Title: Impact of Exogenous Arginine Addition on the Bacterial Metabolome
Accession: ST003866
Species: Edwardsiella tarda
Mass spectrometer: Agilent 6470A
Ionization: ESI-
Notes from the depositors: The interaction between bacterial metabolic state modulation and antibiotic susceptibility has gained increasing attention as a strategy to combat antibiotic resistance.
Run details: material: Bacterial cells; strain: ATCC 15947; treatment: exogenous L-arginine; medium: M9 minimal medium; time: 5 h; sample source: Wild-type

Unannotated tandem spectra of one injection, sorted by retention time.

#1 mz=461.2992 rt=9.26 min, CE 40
mass & Intensity \\
96.968 & 15 \\
143.083 & 13 \\
218.945 & 100 \\
247.028 & 13 \\
253.878 & 13 \\
267.232 & 15 \\

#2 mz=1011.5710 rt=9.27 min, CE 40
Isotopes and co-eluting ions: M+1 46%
mass & Intensity \\
78.958 & 69 \\
96.968 & 6 \\
152.995 & 100 \\
253.217 & 26 \\
267.233 & 25 \\
546.282 & 18 \\
560.297 & 15 \\
1011.572 & 27 \\

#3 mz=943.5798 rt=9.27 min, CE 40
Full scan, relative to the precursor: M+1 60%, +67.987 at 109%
mass & Intensity \\
78.958 & 19 \\
196.037 & 6 \\
267.233 & 100 \\
268.236 & 5 \\
464.277 & 54 \\
465.283 & 4 \\
478.295 & 33 \\

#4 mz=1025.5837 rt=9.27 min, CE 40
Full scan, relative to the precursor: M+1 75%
mass & Intensity \\
78.958 & 63 \\
96.968 & 8 \\
152.995 & 100 \\
267.233 & 63 \\
560.299 & 28 \\
993.567 & 6 \\
1025.584 & 30 \\

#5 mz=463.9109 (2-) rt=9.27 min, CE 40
mass & Intensity \\
78.958 & 7 \\
196.037 & 9 \\
267.233 & 100 \\

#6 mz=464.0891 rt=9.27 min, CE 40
mass & Intensity \\
78.958 & 13 \\
140.011 & 5 \\
196.037 & 8 \\
267.233 & 100 \\

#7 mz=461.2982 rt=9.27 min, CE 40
mass & Intensity \\
50.965 & 46 \\
78.958 & 73 \\
96.968 & 100 \\
253.963 & 62 \\
267.231 & 71 \\

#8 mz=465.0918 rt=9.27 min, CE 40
mass & Intensity \\
78.958 & 17 \\
140.011 & 5 \\
196.037 & 11 \\
267.233 & 100 \\
268.236 & 50 \\

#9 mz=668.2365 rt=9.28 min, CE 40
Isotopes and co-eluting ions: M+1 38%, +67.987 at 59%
mass & Intensity \\
78.958 & 14 \\
112.984 & 14 \\
115.919 & 6 \\
140.011 & 5 \\
196.038 & 16 \\
218.794 & 22 \\
267.233 & 100 \\
464.278 & 54 \\
532.266 & 21 \\

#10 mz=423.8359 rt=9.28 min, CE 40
mass & Intensity \\
78.958 & 6 \\
110.984 & 4 \\
227.201 & 10 \\
253.217 & 61 \\
254.220 & 54 \\
255.223 & 100 \\
256.226 & 6 \\

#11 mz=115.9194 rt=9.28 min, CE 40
mass & Intensity \\
99.925 & 32 \\
100.925 & 1 \\
115.920 & 100 \\

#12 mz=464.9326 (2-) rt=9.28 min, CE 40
mass & Intensity \\
78.958 & 14 \\
140.011 & 6 \\
196.037 & 10 \\
267.233 & 100 \\
268.236 & 12 \\

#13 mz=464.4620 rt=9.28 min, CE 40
mass & Intensity \\
78.958 & 14 \\
140.011 & 5 \\
196.037 & 9 \\
267.233 & 100 \\
268.236 & 7 \\

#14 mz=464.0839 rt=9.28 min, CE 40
mass & Intensity \\
78.958 & 17 \\
140.010 & 4 \\
196.037 & 8 \\
267.233 & 100 \\

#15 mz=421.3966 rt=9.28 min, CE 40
mass & Intensity \\
253.217 & 100 \\
254.220 & 5 \\

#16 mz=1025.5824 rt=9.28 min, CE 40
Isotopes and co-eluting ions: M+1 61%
mass & Intensity \\
78.958 & 66 \\
96.968 & 7 \\
152.995 & 100 \\
267.233 & 59 \\
560.299 & 29 \\
993.564 & 7 \\
1025.585 & 30 \\

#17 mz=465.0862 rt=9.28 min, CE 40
mass & Intensity \\
78.958 & 30 \\
140.011 & 8 \\
196.037 & 12 \\
267.233 & 100 \\
268.236 & 59 \\

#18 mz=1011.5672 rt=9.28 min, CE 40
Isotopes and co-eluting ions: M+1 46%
mass & Intensity \\
78.958 & 74 \\
96.968 & 7 \\
152.995 & 100 \\
218.811 & 6 \\
253.217 & 28 \\
267.232 & 28 \\
546.284 & 19 \\
560.299 & 12 \\
1011.572 & 29 \\

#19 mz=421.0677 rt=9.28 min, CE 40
mass & Intensity \\
253.217 & 100 \\

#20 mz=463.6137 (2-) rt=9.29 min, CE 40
mass & Intensity \\
78.958 & 8 \\
196.037 & 8 \\
267.233 & 100 \\

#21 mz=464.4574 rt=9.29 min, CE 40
mass & Intensity \\
78.958 & 14 \\
196.037 & 8 \\
267.233 & 100 \\
268.236 & 5 \\

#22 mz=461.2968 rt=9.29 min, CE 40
mass & Intensity \\
78.958 & 39 \\
82.970 & 25 \\
84.865 & 24 \\
96.968 & 59 \\
194.082 & 30 \\
200.798 & 27 \\
218.780 & 37 \\
218.801 & 100 \\
218.822 & 82 \\
218.846 & 27 \\
267.235 & 27 \\

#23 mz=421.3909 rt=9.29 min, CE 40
mass & Intensity \\
253.217 & 100 \\
254.220 & 5 \\

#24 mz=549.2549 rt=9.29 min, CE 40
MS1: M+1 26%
mass & Intensity \\
61.987 & 40 \\
78.958 & 20 \\
152.994 & 4 \\
196.037 & 10 \\
217.920 & 12 \\
217.956 & 5 \\
217.996 & 4 \\
267.233 & 100 \\
464.277 & 37 \\
549.254 & 38 \\

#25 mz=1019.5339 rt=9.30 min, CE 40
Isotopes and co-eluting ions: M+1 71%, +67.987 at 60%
mass & Intensity \\
78.958 & 18 \\
140.011 & 4 \\
196.037 & 12 \\
267.233 & 100 \\
268.238 & 5 \\
464.278 & 62 \\
532.265 & 8 \\
951.547 & 11 \\

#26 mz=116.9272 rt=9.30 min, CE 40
mass & Intensity \\
99.925 & 18 \\
100.925 & 3 \\
116.928 & 100 \\

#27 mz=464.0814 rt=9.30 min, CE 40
mass & Intensity \\
78.958 & 17 \\
140.011 & 5 \\
196.037 & 8 \\
267.233 & 100 \\

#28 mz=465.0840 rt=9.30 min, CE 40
mass & Intensity \\
78.958 & 21 \\
140.011 & 6 \\
196.037 & 11 \\
267.233 & 100 \\
268.236 & 28 \\

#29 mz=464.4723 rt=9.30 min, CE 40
mass & Intensity \\
78.958 & 14 \\
140.011 & 4 \\
196.037 & 8 \\
267.233 & 100 \\
268.236 & 5 \\

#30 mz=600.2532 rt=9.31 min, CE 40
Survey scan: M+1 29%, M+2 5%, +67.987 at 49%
mass & Intensity \\
78.958 & 19 \\
112.985 & 4 \\
140.011 & 6 \\
196.037 & 16 \\
217.988 & 8 \\
267.233 & 100 \\
268.235 & 6 \\
464.277 & 65 \\
532.261 & 20 \\

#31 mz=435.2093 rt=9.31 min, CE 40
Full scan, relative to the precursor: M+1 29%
mass & Intensity \\
78.958 & 4 \\
110.984 & 1 \\
167.010 & 1 \\
167.087 & 17 \\
205.159 & 8 \\
219.175 & 3 \\
267.233 & 29 \\
405.162 & 1 \\
419.179 & 11 \\
420.185 & 1 \\
435.209 & 100 \\

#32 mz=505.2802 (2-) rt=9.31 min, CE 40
mass & Intensity \\
78.958 & 40 \\
96.968 & 5 \\
104.903 & 4 \\
110.743 & 4 \\
146.777 & 5 \\
152.995 & 76 \\
164.926 & 10 \\
167.010 & 9 \\
196.039 & 6 \\
221.401 & 20 \\
253.217 & 96 \\
253.245 & 8 \\
254.222 & 5 \\
254.508 & 5 \\
261.253 & 5 \\
267.233 & 100 \\
268.237 & 7 \\
440.949 & 6 \\
505.282 & 74 \\
589.327 & 6 \\
603.348 & 7 \\
743.338 & 7 \\
757.348 & 10 \\
918.504 & 5 \\

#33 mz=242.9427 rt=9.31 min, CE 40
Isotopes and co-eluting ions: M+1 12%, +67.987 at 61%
mass & Intensity \\
118.965 & 15 \\
146.960 & 79 \\
174.955 & 100 \\

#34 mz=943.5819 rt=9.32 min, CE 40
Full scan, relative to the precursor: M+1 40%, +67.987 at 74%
mass & Intensity \\
78.958 & 11 \\
196.037 & 5 \\
267.201 & 6 \\
267.233 & 100 \\
268.237 & 6 \\
281.248 & 11 \\
464.278 & 54 \\
478.294 & 44 \\

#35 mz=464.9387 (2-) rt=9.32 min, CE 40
mass & Intensity \\
78.958 & 11 \\
140.010 & 5 \\
196.037 & 10 \\
267.233 & 100 \\
268.236 & 10 \\

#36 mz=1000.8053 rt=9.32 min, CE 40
mass & Intensity \\
78.958 & 69 \\
152.995 & 60 \\
153.998 & 13 \\
221.239 & 55 \\
253.217 & 19 \\
261.974 & 13 \\
267.233 & 100 \\
339.957 & 11 \\
396.406 & 12 \\
464.276 & 75 \\
872.320 & 12 \\

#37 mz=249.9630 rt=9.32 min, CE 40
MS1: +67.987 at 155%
mass & Intensity \\
68.885 & 20 \\
79.956 & 38 \\
112.985 & 100 \\
113.988 & 75 \\
143.890 & 19 \\
221.231 & 59 \\

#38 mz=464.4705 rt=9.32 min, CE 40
mass & Intensity \\
78.958 & 12 \\
140.011 & 5 \\
196.037 & 9 \\
267.233 & 100 \\
268.236 & 4 \\

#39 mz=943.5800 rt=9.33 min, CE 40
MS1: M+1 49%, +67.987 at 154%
mass & Intensity \\
78.958 & 20 \\
109.905 & 8 \\
228.982 & 7 \\
267.232 & 100 \\
267.723 & 8 \\
281.248 & 41 \\
464.276 & 67 \\
478.293 & 63 \\
573.586 & 8 \\
694.523 & 15 \\
938.215 & 11 \\

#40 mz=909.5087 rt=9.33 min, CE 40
mass & Intensity \\
78.958 & 41 \\
222.890 & 34 \\
222.915 & 26 \\
253.217 & 70 \\
254.221 & 40 \\
267.232 & 100 \\
268.236 & 58 \\
374.860 & 16 \\
385.268 & 17 \\
421.233 & 19 \\
422.244 & 25 \\
464.280 & 59 \\
465.283 & 57 \\
599.540 & 15 \\
670.266 & 16 \\
845.422 & 17 \\
909.510 & 22 \\

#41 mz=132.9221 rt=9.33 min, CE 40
mass & Intensity \\
100.932 & 6 \\
115.920 & 100 \\
116.919 & 9 \\
117.917 & 6 \\
132.922 & 11 \\

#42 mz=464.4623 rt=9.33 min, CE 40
mass & Intensity \\
78.958 & 13 \\
140.011 & 5 \\
196.037 & 9 \\
267.233 & 100 \\
268.236 & 6 \\

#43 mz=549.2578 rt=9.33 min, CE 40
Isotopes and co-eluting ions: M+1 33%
mass & Intensity \\
61.987 & 41 \\
78.958 & 39 \\
152.995 & 15 \\
196.037 & 15 \\
197.189 & 9 \\
217.878 & 10 \\
217.919 & 42 \\
217.960 & 31 \\
224.813 & 17 \\
248.141 & 9 \\
253.216 & 30 \\
267.232 & 100 \\
381.071 & 10 \\
464.275 & 29 \\
481.257 & 20 \\
549.252 & 30 \\

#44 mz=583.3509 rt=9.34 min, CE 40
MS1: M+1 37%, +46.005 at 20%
mass & Intensity \\
78.958 & 18 \\
146.960 & 4 \\
152.995 & 15 \\
174.955 & 9 \\
217.797 & 5 \\
242.943 & 5 \\
267.233 & 100 \\
555.318 & 4 \\
583.352 & 41 \\

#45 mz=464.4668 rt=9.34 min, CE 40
mass & Intensity \\
78.958 & 13 \\
140.011 & 5 \\
196.037 & 8 \\
267.233 & 100 \\
268.236 & 7 \\

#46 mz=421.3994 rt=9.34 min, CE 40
mass & Intensity \\
253.217 & 100 \\
254.220 & 6 \\

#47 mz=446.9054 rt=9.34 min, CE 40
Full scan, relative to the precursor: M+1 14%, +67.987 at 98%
mass & Intensity \\
50.006 & 7 \\
146.960 & 59 \\
156.940 & 10 \\
174.955 & 100 \\
221.906 & 10 \\
242.943 & 52 \\
263.814 & 10 \\
300.248 & 8 \\

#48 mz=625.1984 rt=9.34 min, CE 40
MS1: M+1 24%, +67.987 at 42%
mass & Intensity \\
112.984 & 20 \\
152.996 & 8 \\
218.274 & 7 \\
230.283 & 7 \\
253.217 & 100 \\
267.233 & 9 \\
421.235 & 37 \\
489.223 & 31 \\

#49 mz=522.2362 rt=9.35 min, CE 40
mass & Intensity \\
78.958 & 61 \\
152.995 & 100 \\
267.233 & 14 \\
421.235 & 44 \\
464.280 & 4 \\

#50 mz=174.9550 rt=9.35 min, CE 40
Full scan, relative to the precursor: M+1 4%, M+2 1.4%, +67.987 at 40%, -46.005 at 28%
mass & Intensity \\
118.965 & 35 \\
146.960 & 100 \\
160.976 & 6 \\
174.955 & 13 \\

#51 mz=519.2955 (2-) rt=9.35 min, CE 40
mass & Intensity \\
78.958 & 12 \\
152.994 & 24 \\
219.227 & 14 \\
255.232 & 34 \\
267.233 & 100 \\
268.236 & 9 \\
452.276 & 20 \\
519.300 & 14 \\
771.363 & 10 \\
